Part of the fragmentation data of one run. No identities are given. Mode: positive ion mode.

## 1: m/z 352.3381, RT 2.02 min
{"mz": [148.0705, 152.0668, 172.8666, 195.1092, 197.0703, 197.1306, 206.0797, 228.1005, 267.1330, 270.8357, 279.1349, 307.1646, 349.1811, 350.1839],
 "relInt": [15, 18, 15, 13, 15, 14, 13, 14, 12, 14, 16, 15, 100, 27]}

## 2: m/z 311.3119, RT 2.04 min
{"mz": [150.0486, 151.0811, 162.0873, 166.0800, 181.1288, 195.1060, 207.1460, 209.1231, 222.0836, 222.1448, 223.1453, 247.1037, 251.1367, 267.1422],
 "relInt": [66, 41, 41, 32, 35, 35, 94, 40, 100, 59, 38, 33, 33, 42]}

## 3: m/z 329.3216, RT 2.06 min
{"mz": [143.1122, 170.1119, 171.1079, 183.1441, 184.0937, 185.0514, 206.0764, 207.0787, 211.1393, 213.0691, 229.0923, 231.0568, 248.0888, 286.1155],
 "relInt": [20, 29, 58, 20, 18, 20, 100, 16, 30, 33, 44, 41, 43, 43]}

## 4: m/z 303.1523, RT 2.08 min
{"mz": [113.0544, 114.0491, 116.0639, 131.0756, 132.0784, 141.0963, 144.0960, 158.0755, 158.1124, 169.0917, 173.0873, 191.0982, 211.1028, 259.1405],
 "relInt": [4, 19, 4, 100, 6, 30, 7, 6, 4, 17, 17, 3, 18, 4]}

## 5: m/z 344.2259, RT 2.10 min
{"mz": [116.0645, 131.0767, 183.1074, 192.0974, 197.1250, 199.1391, 201.1187, 209.1237, 211.1020, 266.0995, 270.0941, 294.0939, 295.1620, 298.1244],
 "relInt": [36, 41, 36, 58, 58, 39, 54, 45, 49, 99, 37, 100, 42, 44]}

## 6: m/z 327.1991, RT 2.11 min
{"mz": [128.0654, 143.1127, 153.1334, 171.1074, 181.1309, 185.0511, 199.0677, 206.0766, 213.0683, 231.0574, 234.1097, 251.1823, 279.0898, 280.1152],
 "relInt": [23, 29, 47, 100, 29, 27, 25, 65, 38, 30, 25, 31, 69, 41]}

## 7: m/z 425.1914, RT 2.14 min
{"mz": [162.0862, 166.0809, 196.0919, 208.0920, 214.1029, 232.1137, 259.1411, 263.1357, 292.1151, 305.1474, 306.1511, 310.1260, 389.1702, 390.1728],
 "relInt": [14, 43, 21, 39, 35, 83, 14, 59, 33, 80, 18, 23, 100, 23]}

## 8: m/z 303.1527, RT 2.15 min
{"mz": [114.0491, 116.0651, 130.0581, 131.0758, 132.0784, 139.0809, 141.0969, 149.0867, 158.0762, 169.0915, 173.0869, 181.1281, 215.1148, 287.1369],
 "relInt": [28, 10, 6, 100, 10, 8, 10, 7, 6, 7, 22, 5, 5, 10]}

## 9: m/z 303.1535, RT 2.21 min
{"mz": [113.1018, 114.0492, 126.0850, 131.0755, 141.0966, 142.1009, 146.0896, 158.0749, 158.1115, 169.0914, 173.0868, 211.1031, 213.1344, 259.1414],
 "relInt": [10, 35, 6, 100, 62, 7, 6, 7, 10, 38, 12, 29, 12, 25]}

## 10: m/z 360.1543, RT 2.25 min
{"mz": [130.0442, 143.0677, 144.0745, 156.0751, 157.0559, 158.0912, 159.0934, 168.0753, 170.0549, 170.0912, 184.0704, 185.0507, 185.1026, 196.0712],
 "relInt": [5, 8, 7, 5, 5, 100, 10, 23, 7, 10, 5, 30, 15, 13]}

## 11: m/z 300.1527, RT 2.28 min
{"mz": [114.0497, 131.0755, 141.0961, 144.0965, 146.0918, 158.0905, 158.1121, 160.1064, 169.0921, 173.0864, 174.0896, 211.1044, 213.1338, 259.1408],
 "relInt": [33, 100, 29, 23, 8, 21, 11, 8, 18, 26, 8, 21, 21, 30]}

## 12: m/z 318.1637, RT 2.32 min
{"mz": [142.0809, 143.1115, 156.0956, 164.0642, 169.0548, 176.1136, 181.0444, 188.0662, 188.1009, 189.1179, 209.1250, 256.2612, 257.2631, 277.1166],
 "relInt": [30, 65, 96, 32, 34, 31, 100, 29, 52, 42, 40, 66, 35, 31]}

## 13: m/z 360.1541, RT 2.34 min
{"mz": [139.0439, 158.0913, 159.0934, 167.0407, 170.1138, 185.0510, 185.1017, 197.1234, 209.0504, 215.1350, 216.0842, 217.0885, 227.0618, 281.1836],
 "relInt": [12, 46, 19, 22, 14, 26, 17, 35, 21, 45, 100, 17, 14, 14]}

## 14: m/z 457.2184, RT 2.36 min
{"mz": [128.1010, 165.0488, 182.0759, 223.1401, 224.0874, 230.1344, 260.0899, 291.1678, 295.1632, 308.1105, 337.1737, 338.1772, 373.1738, 374.1790],
 "relInt": [100, 24, 81, 15, 57, 81, 15, 18, 35, 21, 69, 14, 63, 15]}

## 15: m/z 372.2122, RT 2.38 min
{"mz": [160.0562, 165.0965, 169.1647, 170.1683, 179.0757, 197.1588, 201.1190, 209.1239, 213.1168, 225.1568, 228.1192, 243.0952, 255.0969, 255.1321],
 "relInt": [11, 12, 100, 20, 12, 37, 21, 13, 11, 15, 15, 11, 12, 11]}

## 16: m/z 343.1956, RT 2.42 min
{"mz": [181.0912, 184.1031, 188.0656, 208.1397, 209.1231, 226.1514, 236.1359, 254.1478, 255.1310, 279.1796, 294.0939, 297.1909, 325.1873, 343.1953],
 "relInt": [33, 81, 61, 96, 41, 31, 31, 100, 54, 44, 45, 34, 50, 86]}

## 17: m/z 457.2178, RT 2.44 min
{"mz": [128.1007, 136.0690, 182.0760, 194.0758, 195.1438, 213.1205, 230.1346, 261.1204, 295.1245, 297.1435, 298.1270, 310.1726, 337.1724, 373.1766],
 "relInt": [70, 43, 59, 39, 38, 46, 88, 42, 39, 42, 91, 51, 100, 78]}

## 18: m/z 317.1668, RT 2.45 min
{"mz": [114.0488, 131.0757, 148.0550, 169.0915, 187.1029, 188.1060, 205.1137, 206.1176, 211.1388, 271.1620, 301.0818, 315.1514, 317.1685],
 "relInt": [3, 37, 5, 11, 100, 12, 24, 3, 3, 3, 4, 3, 4]}

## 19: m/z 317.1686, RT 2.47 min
{"mz": [113.0533, 114.0494, 116.0646, 131.0756, 132.0603, 132.0782, 149.0863, 169.0925, 170.1005, 172.0913, 187.1028, 188.0651, 256.2615],
 "relInt": [5, 21, 4, 100, 5, 7, 4, 6, 3, 4, 19, 3, 3]}

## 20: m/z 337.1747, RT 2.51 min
{"mz": [128.1009, 136.0702, 146.0903, 147.0381, 160.0704, 162.0876, 165.0496, 178.0809, 181.0913, 182.0776, 192.0960, 224.0870, 225.0918, 291.1658],
 "relInt": [100, 16, 9, 14, 22, 12, 35, 52, 14, 8, 18, 43, 10, 9]}

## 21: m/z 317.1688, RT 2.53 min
{"mz": [114.0494, 131.0757, 132.0598, 132.0775, 144.0748, 146.0543, 159.0862, 169.0930, 170.0552, 172.0925, 187.1028, 188.0658, 189.0714, 256.2601],
 "relInt": [29, 100, 5, 6, 6, 14, 11, 6, 5, 5, 21, 22, 4, 4]}

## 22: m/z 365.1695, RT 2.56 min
{"mz": [112.0688, 162.0859, 164.0660, 166.0810, 172.0916, 173.0951, 208.0917, 209.1246, 222.1085, 232.0924, 263.1349, 268.1160, 305.1472, 329.1472],
 "relInt": [16, 17, 12, 21, 100, 8, 14, 7, 12, 12, 15, 14, 12, 10]}

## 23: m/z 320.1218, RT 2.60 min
{"mz": [131.0756, 132.0962, 148.0547, 178.0812, 187.1030, 188.0655, 205.0927, 205.1141, 239.1358, 257.1464, 274.1166, 275.1573, 318.1432, 320.1207],
 "relInt": [49, 33, 15, 19, 100, 22, 15, 31, 26, 24, 24, 32, 15, 19]}

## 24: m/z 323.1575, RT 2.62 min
{"mz": [132.0955, 136.0698, 146.0549, 150.0866, 159.0857, 166.0806, 178.0811, 183.1077, 188.0655, 197.1239, 277.1518, 279.0895, 280.1019, 323.1567],
 "relInt": [37, 19, 20, 20, 20, 20, 33, 33, 53, 21, 100, 83, 22, 29]}

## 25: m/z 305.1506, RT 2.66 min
{"mz": [112.0703, 120.0748, 129.0637, 131.0756, 144.0755, 146.0909, 162.0862, 199.1187, 208.0923, 213.1345, 242.1249, 259.1472, 262.1518, 288.1316],
 "relInt": [56, 13, 9, 36, 45, 14, 100, 15, 95, 10, 27, 16, 22, 12]}

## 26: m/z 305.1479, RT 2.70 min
{"mz": [112.0697, 131.0754, 134.0905, 144.0750, 146.0912, 162.0861, 163.0892, 180.0964, 208.0924, 209.0955, 213.1341, 242.1242, 259.1414, 262.1516],
 "relInt": [49, 9, 10, 38, 8, 100, 15, 9, 71, 9, 9, 8, 22, 4]}

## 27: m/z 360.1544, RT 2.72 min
{"mz": [139.0440, 157.0541, 158.0908, 159.0918, 167.0404, 168.0755, 181.0557, 184.0702, 185.0504, 185.1022, 196.0709, 201.1179, 209.0516, 247.1258],
 "relInt": [11, 10, 100, 14, 15, 20, 16, 11, 28, 13, 13, 26, 25, 11]}

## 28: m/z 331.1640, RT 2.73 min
{"mz": [142.0806, 151.0816, 156.0605, 176.0771, 183.1081, 195.1078, 213.0691, 231.0567, 240.1060, 251.1735, 281.1824, 289.1515, 329.2032, 331.1629],
 "relInt": [10, 6, 3, 5, 16, 3, 4, 4, 4, 3, 3, 3, 4, 100]}

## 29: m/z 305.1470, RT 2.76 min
{"mz": [112.0697, 120.0757, 131.0757, 134.0910, 144.0748, 145.0779, 146.0903, 162.0858, 163.0890, 180.0961, 208.0923, 209.0956, 213.1337, 259.1416],
 "relInt": [45, 7, 15, 10, 39, 5, 9, 100, 9, 10, 71, 9, 9, 21]}

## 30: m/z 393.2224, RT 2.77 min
{"mz": [114.0856, 115.0882, 149.0173, 150.0845, 174.1080, 198.1071, 212.1238, 216.1189, 227.1712, 231.1653, 258.1305, 259.1351, 273.1784, 309.1785],
 "relInt": [42, 15, 82, 19, 73, 46, 18, 100, 15, 45, 28, 17, 70, 65]}

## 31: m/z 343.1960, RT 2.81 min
{"mz": [166.0926, 166.1182, 184.1031, 208.1400, 209.1239, 212.1238, 226.1513, 228.1668, 254.1469, 255.1307, 272.1578, 297.1892, 325.1845, 343.1960],
 "relInt": [13, 13, 44, 45, 34, 19, 17, 34, 100, 45, 39, 29, 47, 53]}

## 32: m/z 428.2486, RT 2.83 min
{"mz": [133.0803, 155.0647, 162.0354, 178.0807, 198.0875, 199.0906, 228.0978, 246.1090, 263.1360, 264.1203, 265.1229, 341.1472, 342.1482, 389.1696],
 "relInt": [18, 24, 14, 12, 16, 12, 17, 18, 17, 100, 25, 79, 25, 60]}

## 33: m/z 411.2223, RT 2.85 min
{"mz": [164.1023, 165.1044, 166.0800, 194.1127, 210.1074, 212.1241, 217.0783, 230.1350, 231.1409, 271.1744, 277.1894, 323.1946, 324.1986, 372.2201],
 "relInt": [31, 13, 15, 12, 19, 31, 15, 53, 12, 12, 16, 100, 52, 12]}

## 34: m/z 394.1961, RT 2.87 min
{"mz": [118.0819, 126.0855, 130.0799, 136.0697, 137.0736, 138.0489, 143.1118, 149.0182, 178.0809, 179.0840, 189.1184, 190.1208, 276.1361, 311.1643],
 "relInt": [6, 86, 6, 75, 6, 8, 15, 26, 55, 6, 100, 7, 5, 7]}

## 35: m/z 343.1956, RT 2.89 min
{"mz": [131.0751, 132.0953, 167.1487, 184.1024, 208.1410, 209.1234, 228.1674, 230.1089, 254.1471, 255.1304, 272.1582, 297.1921, 325.1873, 343.1944],
 "relInt": [16, 16, 24, 39, 51, 31, 32, 19, 100, 29, 17, 18, 36, 38]}

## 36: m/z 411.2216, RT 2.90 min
{"mz": [156.0599, 164.1005, 165.0961, 184.0555, 194.1131, 210.1083, 212.1245, 230.1346, 231.1376, 248.1475, 277.1884, 323.1946, 324.1975, 365.2049],
 "relInt": [20, 44, 26, 22, 23, 40, 24, 77, 48, 31, 39, 100, 46, 20]}

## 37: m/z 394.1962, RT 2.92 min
{"mz": [118.0801, 126.0851, 136.0695, 149.0182, 150.0210, 152.0670, 178.0807, 184.0116, 184.0920, 189.1187, 190.1207, 214.1019, 307.1334, 394.1983],
 "relInt": [9, 73, 100, 54, 12, 10, 63, 8, 9, 52, 14, 13, 10, 8]}

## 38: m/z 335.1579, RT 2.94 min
{"mz": [124.0704, 142.0804, 143.0828, 144.0754, 144.0953, 152.0654, 162.0848, 192.0975, 193.1001, 208.0919, 220.0916, 238.1031, 239.1062, 317.1481],
 "relInt": [6, 100, 8, 4, 7, 18, 10, 65, 7, 21, 10, 28, 4, 8]}

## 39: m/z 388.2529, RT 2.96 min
{"mz": [132.0595, 133.0801, 149.0183, 152.0662, 162.0497, 167.1478, 177.1073, 192.0611, 195.1462, 197.1230, 227.1353, 275.1382, 307.1633, 385.1354],
 "relInt": [16, 100, 84, 16, 16, 23, 23, 29, 16, 18, 22, 19, 17, 17]}

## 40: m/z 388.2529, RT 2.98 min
{"mz": [133.0803, 134.0830, 149.0175, 152.0644, 164.0649, 177.1065, 188.0657, 192.0587, 195.1093, 196.0921, 214.1042, 258.0945, 307.1620, 309.1772],
 "relInt": [100, 9, 50, 11, 10, 45, 10, 12, 10, 10, 12, 12, 11, 13]}

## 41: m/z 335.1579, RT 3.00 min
{"mz": [120.0752, 142.0804, 144.0771, 144.0958, 152.0651, 162.0865, 167.1488, 174.0867, 192.0971, 193.1005, 199.0820, 208.0934, 220.0919, 238.1032],
 "relInt": [9, 100, 7, 16, 34, 19, 8, 11, 68, 10, 11, 13, 14, 38]}

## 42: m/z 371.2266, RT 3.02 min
{"mz": [133.0800, 136.0704, 172.1067, 178.1534, 182.0778, 201.0811, 202.0660, 209.1237, 222.1461, 225.1189, 225.1665, 227.0980, 261.1168, 269.1469],
 "relInt": [28, 18, 34, 18, 21, 20, 21, 27, 25, 27, 42, 18, 100, 39]}

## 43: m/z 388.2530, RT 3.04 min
{"mz": [133.0801, 149.0182, 177.1069, 179.1140, 181.1284, 185.1250, 190.0810, 195.1443, 225.1177, 230.0971, 231.1311, 258.0892, 260.1092, 323.1682],
 "relInt": [100, 58, 21, 11, 14, 11, 9, 11, 9, 10, 9, 9, 9, 12]}

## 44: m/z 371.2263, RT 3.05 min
{"mz": [136.0695, 136.1053, 172.1063, 183.1079, 205.0920, 209.1249, 211.1378, 214.1038, 215.1086, 225.1181, 261.1167, 269.1461, 315.1495, 329.1654],
 "relInt": [16, 16, 25, 28, 14, 24, 22, 23, 27, 17, 100, 38, 26, 18]}

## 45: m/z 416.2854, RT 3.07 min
{"mz": [166.0817, 195.1067, 213.1189, 241.1510, 243.1087, 248.1088, 255.1301, 269.1460, 271.1626, 290.1202, 291.1310, 296.1570, 349.1349, 403.2038],
 "relInt": [60, 54, 78, 100, 59, 52, 50, 52, 55, 54, 51, 64, 50, 57]}

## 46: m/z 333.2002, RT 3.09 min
{"mz": [114.0864, 124.0689, 142.0805, 155.1132, 158.0556, 168.0745, 174.1073, 185.0505, 188.0659, 192.0962, 213.0722, 231.0572, 330.0919, 331.1635],
 "relInt": [35, 33, 75, 30, 25, 23, 86, 42, 34, 55, 37, 40, 28, 100]}

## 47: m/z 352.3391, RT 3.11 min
{"mz": [156.0732, 160.0707, 193.1282, 194.0891, 209.0997, 217.0957, 220.0924, 221.1256, 227.1964, 237.1197, 239.0956, 277.1620, 287.1369, 323.1709],
 "relInt": [50, 45, 47, 40, 41, 48, 66, 38, 43, 45, 44, 100, 35, 36]}

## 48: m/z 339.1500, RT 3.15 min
{"mz": [150.0477, 156.0737, 160.0460, 163.0430, 165.0618, 167.1462, 198.1082, 208.0540, 209.1241, 212.0983, 273.1180, 290.1465, 292.1621, 339.1542],
 "relInt": [52, 57, 55, 54, 62, 61, 70, 56, 93, 92, 59, 56, 52, 100]}

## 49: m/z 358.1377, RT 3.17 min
{"mz": [173.0869, 201.1189, 205.1138, 215.1352, 227.0618, 229.0929, 243.1302, 247.1245, 285.1211, 317.1685, 323.1696, 355.1247, 355.1942, 358.1375],
 "relInt": [56, 8, 100, 26, 12, 8, 13, 9, 16, 70, 45, 15, 13, 15]}

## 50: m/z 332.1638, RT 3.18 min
{"mz": [142.0805, 165.0479, 187.1394, 206.0507, 231.0563, 254.8652, 255.1299, 267.1326, 271.1246, 273.1764, 285.1425, 289.0910, 329.2066, 330.0921],
 "relInt": [14, 12, 15, 12, 20, 14, 12, 16, 13, 14, 12, 20, 21, 100]}

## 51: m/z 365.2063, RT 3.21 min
{"mz": [114.0497, 131.0755, 151.0813, 152.0650, 155.0772, 162.0870, 168.1335, 172.0931, 173.0870, 188.0658, 194.0879, 205.1149, 222.1084, 225.1574],
 "relInt": [8, 100, 8, 86, 8, 8, 9, 12, 52, 8, 9, 18, 9, 10]}

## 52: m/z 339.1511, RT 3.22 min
{"mz": [160.0437, 161.0490, 166.0904, 167.1488, 188.0403, 192.0991, 195.1090, 195.1437, 206.0518, 209.1235, 226.1505, 227.1203, 229.1117, 241.1509],
 "relInt": [48, 39, 31, 31, 32, 39, 31, 32, 35, 84, 100, 32, 32, 35]}

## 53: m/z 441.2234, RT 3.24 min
{"mz": [158.0760, 164.1018, 182.0746, 196.1290, 212.1232, 215.1140, 230.1344, 231.1402, 244.0952, 285.1416, 357.1798, 358.1818, 387.1927, 405.2013],
 "relInt": [22, 29, 19, 21, 30, 24, 88, 17, 33, 42, 100, 25, 18, 19]}

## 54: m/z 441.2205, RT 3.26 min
{"mz": [196.1287, 209.1241, 212.0469, 212.1237, 215.1138, 230.1348, 231.1366, 234.1102, 244.0938, 285.1431, 292.1189, 357.1791, 405.2011, 407.2411],
 "relInt": [17, 16, 17, 45, 38, 100, 16, 21, 18, 32, 16, 93, 20, 17]}

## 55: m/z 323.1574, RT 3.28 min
{"mz": [136.0696, 165.0504, 182.0761, 208.0921, 218.0767, 246.0733, 264.0829, 277.1522, 279.0901, 280.0941, 301.1519, 302.1557, 307.1730, 323.1582],
 "relInt": [12, 23, 24, 14, 15, 20, 18, 67, 45, 12, 27, 15, 11, 100]}

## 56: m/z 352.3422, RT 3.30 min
{"mz": [129.0609, 164.0796, 173.1234, 179.1755, 192.0602, 210.0824, 213.1200, 217.0786, 220.0937, 225.1558, 249.0800, 256.2612, 277.1605, 323.1702],
 "relInt": [51, 62, 55, 51, 57, 76, 74, 71, 78, 61, 53, 53, 100, 55]}

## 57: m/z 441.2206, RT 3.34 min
{"mz": [213.1202, 230.1342, 279.1694, 285.1418, 310.1558, 357.1797, 358.1830, 387.1906, 403.2077, 405.2014, 407.2382, 421.2183, 423.2119, 439.1735],
 "relInt": [17, 20, 16, 100, 23, 73, 25, 20, 22, 71, 23, 15, 17, 20]}

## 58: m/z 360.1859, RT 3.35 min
{"mz": [144.0593, 152.0656, 161.0743, 180.0618, 200.0664, 201.0928, 201.1186, 203.1081, 213.0833, 213.1202, 214.1033, 275.1353, 279.1353, 310.1414],
 "relInt": [32, 51, 32, 47, 32, 33, 34, 33, 32, 59, 100, 54, 37, 35]}

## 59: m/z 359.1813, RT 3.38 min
{"mz": [136.0321, 138.0489, 183.1073, 197.1244, 201.0956, 203.1095, 207.1093, 212.1237, 214.1036, 226.0641, 231.1288, 248.1343, 297.1452, 315.1502],
 "relInt": [33, 35, 81, 34, 47, 36, 28, 100, 100, 30, 35, 30, 28, 32]}

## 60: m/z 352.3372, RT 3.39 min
{"mz": [144.0760, 151.1181, 167.0759, 169.0909, 193.0549, 194.0873, 195.0720, 206.0752, 208.0916, 227.2000, 231.1095, 249.0837, 254.1330, 336.1995],
 "relInt": [62, 100, 71, 63, 80, 83, 66, 68, 79, 69, 69, 77, 65, 76]}

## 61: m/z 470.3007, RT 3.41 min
{"mz": [213.1193, 229.1125, 245.0738, 348.1529, 426.2210, 453.2346, 466.2333, 467.1849, 467.2103, 467.2462, 468.1760, 468.1985, 468.2354, 470.2975],
 "relInt": [16, 12, 16, 9, 9, 8, 12, 13, 10, 11, 13, 20, 12, 100]}

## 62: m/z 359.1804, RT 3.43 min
{"mz": [136.0697, 170.1117, 183.1085, 200.0873, 201.1171, 202.1021, 214.1048, 217.1284, 225.0402, 228.1218, 232.0767, 241.0940, 255.1309, 259.1053],
 "relInt": [42, 28, 30, 100, 32, 43, 33, 27, 31, 30, 29, 30, 26, 33]}

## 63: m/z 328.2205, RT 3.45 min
{"mz": [136.0685, 152.0286, 155.1485, 170.0739, 173.1223, 183.1444, 184.0911, 185.0513, 195.1459, 209.9985, 218.0769, 231.0572, 279.0922, 280.0910],
 "relInt": [22, 27, 100, 19, 20, 45, 22, 29, 29, 28, 40, 47, 28, 21]}

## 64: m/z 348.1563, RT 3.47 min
{"mz": [127.0875, 199.1825, 213.1985, 241.2321, 255.2469, 259.2411, 309.2946, 311.3102, 312.3136, 320.1578, 327.1541, 329.3213, 330.3235, 345.1609],
 "relInt": [4, 5, 7, 8, 4, 4, 8, 100, 8, 4, 4, 83, 8, 6]}

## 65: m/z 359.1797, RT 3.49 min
{"mz": [153.0967, 154.1166, 170.1128, 178.0799, 180.1066, 186.0173, 195.0726, 200.0883, 211.1405, 214.1025, 215.1079, 222.0727, 259.1026, 357.1866],
 "relInt": [20, 18, 20, 18, 19, 22, 26, 32, 20, 100, 22, 17, 17, 18]}

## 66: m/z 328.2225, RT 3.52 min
{"mz": [155.1481, 169.1282, 183.1441, 197.1229, 211.1402, 231.1656, 281.1104, 281.1944, 282.1997, 284.1945, 285.2763, 325.1360, 325.1820, 328.2204],
 "relInt": [14, 81, 34, 69, 31, 22, 23, 100, 18, 19, 28, 20, 23, 35]}

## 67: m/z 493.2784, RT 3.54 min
{"mz": [197.1228, 199.1156, 211.1400, 231.1090, 259.1050, 263.1360, 277.1632, 298.1275, 299.1503, 317.1588, 380.1928, 381.1957, 458.2397, 493.2764],
 "relInt": [6, 9, 12, 19, 8, 5, 6, 10, 10, 12, 29, 6, 12, 100]}

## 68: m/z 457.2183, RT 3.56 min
{"mz": [132.0964, 136.0700, 178.0812, 179.0847, 211.1400, 249.1563, 258.1298, 278.1359, 280.1147, 285.1414, 295.1632, 337.1733, 373.1737, 374.1751],
 "relInt": [6, 33, 100, 17, 10, 6, 7, 8, 13, 16, 15, 40, 15, 8]}

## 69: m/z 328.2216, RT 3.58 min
{"mz": [138.0852, 169.1283, 178.1279, 178.1539, 191.0771, 213.0704, 222.1433, 225.1553, 227.1507, 231.0568, 237.2026, 242.1831, 281.1929, 284.1915],
 "relInt": [32, 69, 35, 51, 95, 47, 90, 100, 62, 45, 31, 57, 32, 37]}

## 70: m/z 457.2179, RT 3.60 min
{"mz": [136.0697, 158.0759, 174.1072, 178.0812, 179.0852, 212.1221, 213.1191, 280.1150, 285.1414, 291.1669, 295.1628, 337.1744, 373.1740, 374.1768],
 "relInt": [26, 6, 12, 100, 10, 5, 7, 10, 15, 6, 12, 25, 22, 6]}

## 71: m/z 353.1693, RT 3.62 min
{"mz": [127.0879, 185.1676, 201.1190, 213.1980, 227.2152, 241.2307, 309.2943, 311.3105, 312.3127, 323.1703, 329.3217, 330.3244, 331.3203, 353.1692],
 "relInt": [7, 6, 6, 7, 6, 9, 8, 99, 29, 5, 100, 23, 6, 29]}

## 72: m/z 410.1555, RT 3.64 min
{"mz": [166.0817, 213.1195, 227.0616, 235.1039, 281.1109, 282.1130, 346.1745, 362.2078, 369.1958, 377.1911, 392.1461, 406.1949, 407.1500, 407.1940],
 "relInt": [13, 9, 28, 12, 100, 13, 9, 10, 9, 11, 9, 15, 9, 9]}

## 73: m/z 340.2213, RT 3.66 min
{"mz": [120.0755, 153.1327, 154.1366, 155.0998, 169.1648, 181.1299, 182.1328, 209.1225, 211.1405, 227.1352, 228.0936, 243.1664, 265.1871, 325.2115],
 "relInt": [15, 100, 10, 9, 11, 30, 12, 19, 11, 8, 11, 8, 13, 12]}

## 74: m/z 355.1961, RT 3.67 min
{"mz": [152.0652, 164.0759, 182.0760, 183.0870, 196.1034, 227.1346, 229.1517, 241.1261, 277.1627, 278.1664, 323.1697, 327.2007, 336.2026, 355.1969],
 "relInt": [13, 28, 13, 27, 83, 17, 22, 15, 100, 13, 38, 23, 41, 25]}

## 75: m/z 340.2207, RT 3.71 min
{"mz": [153.1332, 154.1355, 155.1019, 167.1468, 169.1653, 172.1289, 181.1286, 192.0975, 197.1237, 209.1237, 227.1357, 228.0945, 241.1305, 243.1672],
 "relInt": [100, 11, 16, 15, 12, 10, 54, 9, 10, 23, 9, 13, 12, 17]}

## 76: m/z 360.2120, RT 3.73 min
{"mz": [148.0548, 165.0975, 170.0763, 184.0551, 185.1596, 198.0698, 198.1068, 201.1206, 202.0662, 211.0829, 247.1246, 275.1353, 292.1617, 330.0901],
 "relInt": [44, 33, 63, 29, 100, 31, 50, 33, 28, 26, 34, 25, 29, 38]}

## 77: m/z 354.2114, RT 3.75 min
{"mz": [127.0876, 213.1984, 241.2309, 259.2422, 307.1629, 309.2950, 311.3105, 312.3126, 313.3146, 329.3216, 330.3239, 352.1852, 352.3381, 354.2122],
 "relInt": [4, 4, 7, 5, 4, 6, 97, 26, 5, 100, 33, 4, 42, 45]}

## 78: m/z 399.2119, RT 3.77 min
{"mz": [178.0812, 192.0965, 195.1444, 204.0968, 219.1085, 222.1084, 244.1147, 321.1787, 322.1815, 335.1952, 351.1892, 363.1894, 367.1844, 381.2012],
 "relInt": [25, 12, 11, 12, 12, 34, 15, 100, 14, 15, 25, 12, 14, 13]}

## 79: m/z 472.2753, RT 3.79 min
{"mz": [133.0795, 155.0643, 177.1045, 211.1034, 212.0878, 213.1193, 217.1019, 225.0812, 231.1667, 239.1444, 267.1297, 275.1374, 285.1432, 292.1618],
 "relInt": [88, 69, 64, 70, 70, 72, 100, 63, 92, 91, 77, 84, 85, 61]}

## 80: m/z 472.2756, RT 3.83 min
{"mz": [131.0642, 133.0799, 155.0648, 177.1064, 183.1097, 197.1246, 199.0901, 201.1193, 211.1042, 243.1216, 261.1298, 285.1419, 455.2498, 470.1803],
 "relInt": [22, 52, 100, 30, 22, 44, 27, 28, 28, 37, 69, 39, 37, 24]}

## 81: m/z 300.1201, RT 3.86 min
{"mz": [131.0430, 131.0755, 149.0534, 152.0649, 173.0866, 191.0975, 235.1418, 253.1518, 257.2446, 265.2505, 273.1776, 281.1828, 282.2772, 300.1209],
 "relInt": [3, 6, 1, 10, 13, 2, 2, 5, 6, 1, 3, 2, 2, 100]}

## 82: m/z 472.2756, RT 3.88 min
{"mz": [133.0800, 151.0908, 155.0644, 173.0763, 175.0917, 177.1068, 195.1174, 197.1236, 199.0918, 243.1196, 261.1301, 285.1423, 287.1461, 305.1555],
 "relInt": [100, 33, 94, 44, 27, 44, 31, 31, 58, 32, 81, 65, 41, 38]}

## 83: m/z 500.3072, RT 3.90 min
{"mz": [133.0797, 155.0648, 173.0866, 177.1074, 213.1187, 254.1097, 285.1417, 305.1570, 323.1337, 341.1269, 411.2199, 455.2488, 456.2515, 485.2725],
 "relInt": [50, 32, 16, 22, 26, 31, 100, 25, 25, 17, 18, 53, 18, 17]}

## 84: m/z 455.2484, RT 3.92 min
{"mz": [111.0393, 133.0804, 136.0711, 155.0650, 170.0762, 175.0909, 177.1060, 178.0806, 195.1064, 211.1405, 213.1194, 229.1278, 270.1418, 285.1416],
 "relInt": [28, 72, 42, 49, 36, 28, 31, 72, 41, 100, 57, 28, 56, 95]}

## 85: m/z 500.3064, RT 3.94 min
{"mz": [133.0796, 155.0646, 175.0912, 177.1069, 195.1171, 211.1399, 213.1096, 243.1181, 254.1087, 285.1424, 413.2391, 455.2528, 485.2758, 497.2670],
 "relInt": [53, 49, 32, 38, 31, 23, 27, 27, 35, 100, 33, 67, 43, 28]}

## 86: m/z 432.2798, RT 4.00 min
{"mz": [133.0801, 134.0833, 175.0927, 177.1071, 178.1111, 195.1106, 221.1337, 225.1568, 283.1726, 371.2242],
 "relInt": [100, 7, 2, 43, 5, 3, 4, 2, 3, 2]}

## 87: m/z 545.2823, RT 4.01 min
{"mz": [116.0650, 128.0649, 131.0756, 149.0867, 173.0870, 225.1207, 226.1030, 243.1300, 244.1339, 261.1414, 262.1448, 285.1412, 433.2303, 545.2828],
 "relInt": [8, 15, 44, 22, 44, 5, 5, 100, 9, 30, 7, 10, 5, 4]}

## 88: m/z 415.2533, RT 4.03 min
{"mz": [163.0836, 194.1147, 200.0859, 208.0925, 209.1238, 213.1173, 241.1521, 245.0986, 257.1463, 265.1169, 326.1472, 341.1468, 401.1885, 413.2533],
 "relInt": [54, 71, 60, 75, 60, 64, 57, 60, 61, 61, 50, 82, 58, 100]}

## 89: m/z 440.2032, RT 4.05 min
{"mz": [158.0758, 164.1021, 194.1131, 196.1285, 212.1236, 220.0930, 230.1346, 244.0939, 285.1420, 311.1727, 357.1797, 358.1828, 387.1906, 405.2021],
 "relInt": [14, 30, 10, 13, 13, 10, 48, 21, 39, 10, 100, 25, 15, 13]}

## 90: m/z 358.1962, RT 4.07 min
{"mz": [116.0647, 181.1287, 188.0666, 194.1141, 197.1240, 201.1188, 211.1412, 212.1236, 225.1198, 229.1496, 247.1259, 253.1129, 259.1416, 296.1649],
 "relInt": [100, 19, 23, 20, 20, 16, 20, 45, 21, 25, 18, 18, 25, 21]}

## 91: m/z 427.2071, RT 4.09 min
{"mz": [114.0856, 166.0808, 198.1090, 208.0928, 213.1192, 216.1189, 227.1340, 261.1586, 263.0998, 265.1526, 269.1471, 292.1151, 307.1629, 343.1622],
 "relInt": [36, 67, 21, 100, 25, 58, 23, 36, 16, 23, 17, 27, 51, 35]}

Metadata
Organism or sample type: Aspergillus nidulans
MS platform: impact II
Medium: EG:JM
Method: Bruker impact II
Strain: FGSC A4
Title: Aspergillus nidulans FGSC A4 in different media
Accession: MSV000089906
